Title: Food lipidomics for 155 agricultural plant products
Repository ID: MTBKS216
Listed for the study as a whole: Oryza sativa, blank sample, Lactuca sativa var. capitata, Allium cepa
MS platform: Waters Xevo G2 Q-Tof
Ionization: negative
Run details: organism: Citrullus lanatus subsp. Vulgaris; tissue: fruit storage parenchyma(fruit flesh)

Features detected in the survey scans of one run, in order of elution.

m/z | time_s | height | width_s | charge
106.0370 | 62 | 2.3e2 | 2 | -
162.8401 | 62 | 5.3e2 | 5 | -
142.8801 | 62 | 2.4e2 | 3 | -
221.8469 | 63 | 5.5e2 | 3 | -
142.8846 | 63 | 3.0e2 | 3 | -
216.8785 | 63 | 3.0e2 | 2 | -
136.8615 | 63 | 2.6e2 | 4 | -
143.8646 | 63 | 3.7e2 | 2 | -
125.8732 | 63 | 1.6e2 | 3 | -
195.9029 | 63 | 4.7e2 | 1 | -
255.8262 | 63 | 3.2e2 | 2 | -
144.8782 | 63 | 2.5e2 | 4 | -
216.8745 | 64 | 2.5e2 | 2 | -
182.9222 | 64 | 1.8e2 | 4 | -
178.9747 | 64 | 2.1e2 | 2 | -
134.8647 | 65 | 4.0e2 | 3 | -
305.9361 | 65 | 1.5e2 | 2 | -
122.8955 | 65 | 2.3e2 | 1 | -
132.8671 | 66 | 3.7e2 | 3 | -
164.8369 | 66 | 2.5e2 | 3 | -
256.9578 | 66 | 2.1e2 | 2 | -
143.8662 | 66 | 4.5e2 | 8 | -
137.0057 | 66 | 1.5e2 | 2 | -
191.8544 | 66 | 1.7e2 | 3 | -
195.9089 | 66 | 2.5e2 | 3 | -
182.9191 | 66 | 2.1e2 | 4 | -
142.8845 | 67 | 3.4e2 | 1 | -
199.8047 | 67 | 3.3e2 | 2 | -
206.9692 | 67 | 2.2e2 | 3 | -
134.8651 | 67 | 2.4e2 | 2 | -
195.9009 | 67 | 1.6e2 | 4 | -
210.9484 | 67 | 4.4e2 | 3 | -
341.0471 | 67 | 2.4e2 | 2 | -
223.8403 | 67 | 1.6e2 | 3 | -
221.8459 | 68 | 5.2e2 | 3 | -
148.0497 | 68 | 1.9e2 | 2 | -
144.8771 | 68 | 3.2e2 | 2 | -
124.8894 | 68 | 2.0e2 | 2 | -
257.8151 | 68 | 2.0e2 | 2 | -
309.1767 | 69 | 1.9e2 | 2 | -
315.8329 | 69 | 1.7e2 | 2 | -
107.0230 | 69 | 3.1e2 | 2 | -
303.9354 | 70 | 1.8e2 | 2 | -
178.9798 | 70 | 3.3e2 | 2 | -
210.9506 | 70 | 3.6e2 | 4 | -
257.8192 | 70 | 2.8e2 | 3 | -
134.8676 | 70 | 1.9e2 | 2 | -
136.0518 | 70 | 1.6e2 | 9 | -
134.0377 | 71 | 2.4e2 | 3 | -
137.0103 | 71 | 2.1e2 | 4 | -
142.8816 | 71 | 3.9e2 | 3 | -
144.8813 | 71 | 3.5e2 | 2 | -
255.8305 | 71 | 2.5e2 | 2 | -
245.8980 | 71 | 1.7e2 | 2 | -
160.8432 | 72 | 3.9e2 | 2 | -
293.2091 | 72 | 3.2e2 | 3 | -
162.8389 | 72 | 4.4e2 | 3 | -
206.9752 | 72 | 2.4e2 | 2 | -
256.9566 | 72 | 2.0e2 | 2 | -
221.8411 | 73 | 3.9e2 | 3 | -
243.8952 | 73 | 3.5e2 | 2 | -
322.7113 | 73 | 3.3e2 | 3 | -
261.8945 | 73 | 1.9e2 | 3 | -
136.8616 | 73 | 1.6e2 | 3 | -
263.8896 | 73 | 4.0e2 | 2 | -
148.0522 | 73 | 3.2e2 | 2 | -
106.0415 | 73 | 2.2e2 | 4 | -
121.0394 | 73 | 1.7e2 | 4 | -
293.2129 | 73 | 5.0e2 | 2 | -
157.0483 | 73 | 4.0e2 | 3 | -
170.8822 | 73 | 3.0e2 | 2 | -
199.8020 | 74 | 2.5e2 | 2 | -
122.8952 | 74 | 1.8e2 | 1 | -
297.8707 | 74 | 1.7e2 | 3 | -
144.8800 | 74 | 2.5e2 | 1 | -
257.8242 | 75 | 2.8e2 | 3 | -
121.0362 | 76 | 1.8e2 | 2 | -
132.8661 | 76 | 1.5e2 | 1 | -
210.9480 | 76 | 3.4e2 | 2 | -
162.8409 | 76 | 5.2e2 | 3 | -
182.9536 | 77 | 1.5e2 | 2 | -
170.8848 | 77 | 3.5e2 | 4 | -
160.8444 | 77 | 4.2e2 | 2 | -
255.8257 | 78 | 3.2e2 | 3 | -
137.0073 | 78 | 1.8e2 | 4 | -
255.8209 | 79 | 3.3e2 | 2 | -
320.7114 | 79 | 2.8e2 | 1 | -
216.8754 | 79 | 1.7e2 | 3 | -
261.8931 | 79 | 2.5e2 | 3 | -
341.0507 | 79 | 1.7e2 | 5 | -
146.9380 | 80 | 1.8e2 | 1 | -
182.9236 | 80 | 1.6e2 | 4 | -
257.8179 | 80 | 4.5e2 | 3 | -
141.8679 | 80 | 4.8e2 | 12 | -
123.0534 | 80 | 2.1e2 | 3 | -
216.8784 | 81 | 3.0e2 | 3 | -
132.8664 | 81 | 3.1e2 | 3 | -
303.9407 | 81 | 2.9e2 | 3 | -
256.9581 | 81 | 2.3e2 | 2 | -
245.8967 | 81 | 1.9e2 | 3 | -
134.8698 | 81 | 1.8e2 | 2 | -
214.8817 | 82 | 4.8e2 | 4 | -
199.8059 | 82 | 4.6e2 | 3 | -
243.8989 | 82 | 3.3e2 | 3 | -
257.8194 | 82 | 3.3e2 | 5 | -
170.8879 | 82 | 3.0e2 | 2 | -
148.0508 | 82 | 2.6e2 | 2 | -
106.0407 | 82 | 2.5e2 | 2 | -
130.0407 | 82 | 2.3e2 | 2 | -
241.9032 | 83 | 3.2e2 | 3 | -
245.8968 | 83 | 2.4e2 | 1 | -
134.0374 | 83 | 2.0e2 | 3 | -
210.9499 | 83 | 1.9e2 | 3 | -
134.8621 | 83 | 1.9e2 | 2 | -
107.0224 | 83 | 3.4e2 | 3 | -
164.8373 | 84 | 2.1e2 | 5 | -
322.7149 | 84 | 3.5e2 | 4 | -
261.8964 | 84 | 2.0e2 | 3 | -
214.8776 | 84 | 4.6e2 | 4 | -
223.8372 | 85 | 1.6e2 | 2 | -
255.8234 | 85 | 4.5e2 | 2 | -
144.8828 | 85 | 3.7e2 | 5 | -
132.8686 | 85 | 3.7e2 | 2 | -
125.8736 | 85 | 1.5e2 | 2 | -
142.8827 | 85 | 2.4e2 | 7 | -
170.8833 | 86 | 3.8e2 | 2 | -
106.0344 | 86 | 3.2e2 | 2 | -
160.8417 | 86 | 4.7e2 | 3 | -
180.9200 | 86 | 2.5e2 | 2 | -
121.0418 | 86 | 1.7e2 | 2 | -
143.8640 | 86 | 4.7e2 | 3 | -
195.9037 | 86 | 3.7e2 | 4 | -
122.8928 | 86 | 2.6e2 | 4 | -
146.9666 | 86 | 1.6e2 | 2 | -
168.8888 | 87 | 5.0e2 | 3 | -
256.9589 | 88 | 1.6e2 | 2 | -
168.8853 | 88 | 4.8e2 | 3 | -
261.8943 | 88 | 4.1e2 | 2 | -
241.8997 | 88 | 1.7e2 | 2 | -
134.0358 | 88 | 2.3e2 | 2 | -
160.8440 | 88 | 5.4e2 | 2 | -
199.8044 | 88 | 5.2e2 | 6 | -
164.8393 | 88 | 1.9e2 | 4 | -
195.9103 | 88 | 1.8e2 | 3 | -
293.1814 | 89 | 4.1e2 | 3 | -
182.8373 | 89 | 2.2e2 | 2 | -
263.8922 | 89 | 1.7e2 | 2 | -
191.8528 | 90 | 2.4e2 | 1 | -
170.8877 | 90 | 2.8e2 | 1 | -
106.0419 | 90 | 1.6e2 | 6 | -
142.8819 | 90 | 1.6e2 | 2 | -
178.9745 | 90 | 2.0e2 | 2 | -
295.2210 | 91 | 3.5e2 | 4 | -
125.8742 | 91 | 2.1e2 | 1 | -
320.7206 | 92 | 2.7e2 | 2 | -
122.8911 | 92 | 3.3e2 | 2 | -
261.8943 | 92 | 2.8e2 | 2 | -
297.8685 | 92 | 2.8e2 | 3 | -
210.9490 | 92 | 1.8e2 | 3 | -
255.8251 | 92 | 4.2e2 | 2 | -
322.7124 | 92 | 3.8e2 | 6 | -
295.2291 | 93 | 3.3e2 | 1 | -
257.8210 | 93 | 2.9e2 | 4 | -
318.7173 | 93 | 1.6e2 | 5 | -
559.3132 | 93 | 4.6e2 | 4 | -
106.0385 | 93 | 1.5e2 | 2 | -
263.8919 | 93 | 3.3e2 | 3 | -
168.8895 | 94 | 4.3e2 | 5 | -
214.8816 | 94 | 4.3e2 | 11 | -
259.8185 | 94 | 3.6e2 | 3 | -
325.1836 | 94 | 3.1e2 | 2 | -
132.8681 | 94 | 2.1e2 | 7 | -
214.8770 | 94 | 5.2e2 | 3 | -
121.0424 | 94 | 1.7e2 | 2 | -
191.8529 | 94 | 1.6e2 | 3 | -
143.8615 | 94 | 4.0e2 | 1 | -
299.8633 | 94 | 3.1e2 | 2 | -
199.8059 | 94 | 3.0e2 | 3 | -
261.8911 | 94 | 2.9e2 | 1 | -
241.9001 | 95 | 2.1e2 | 1 | -
303.9445 | 95 | 2.0e2 | 3 | -
322.7189 | 95 | 4.2e2 | 3 | -
255.8208 | 95 | 4.0e2 | 2 | -
257.8252 | 95 | 1.9e2 | 2 | -
164.8366 | 95 | 1.8e2 | 3 | -
243.9003 | 96 | 3.4e2 | 3 | -
122.8925 | 96 | 2.0e2 | 3 | -
142.8786 | 96 | 1.8e2 | 1 | -
303.9348 | 96 | 2.0e2 | 2 | -
142.8815 | 96 | 1.6e2 | 2 | -
121.0392 | 97 | 1.8e2 | 1 | -
132.8711 | 98 | 3.3e2 | 1 | -
261.8986 | 98 | 3.7e2 | 2 | -
164.8402 | 98 | 2.0e2 | 1 | -
297.8752 | 98 | 1.9e2 | 2 | -
476.2838 | 98 | 1.7e2 | 2 | -
121.0340 | 99 | 1.9e2 | 2 | -
195.9031 | 99 | 1.8e2 | 3 | -
134.8678 | 99 | 2.0e2 | 2 | -
255.8210 | 99 | 3.3e2 | 2 | -
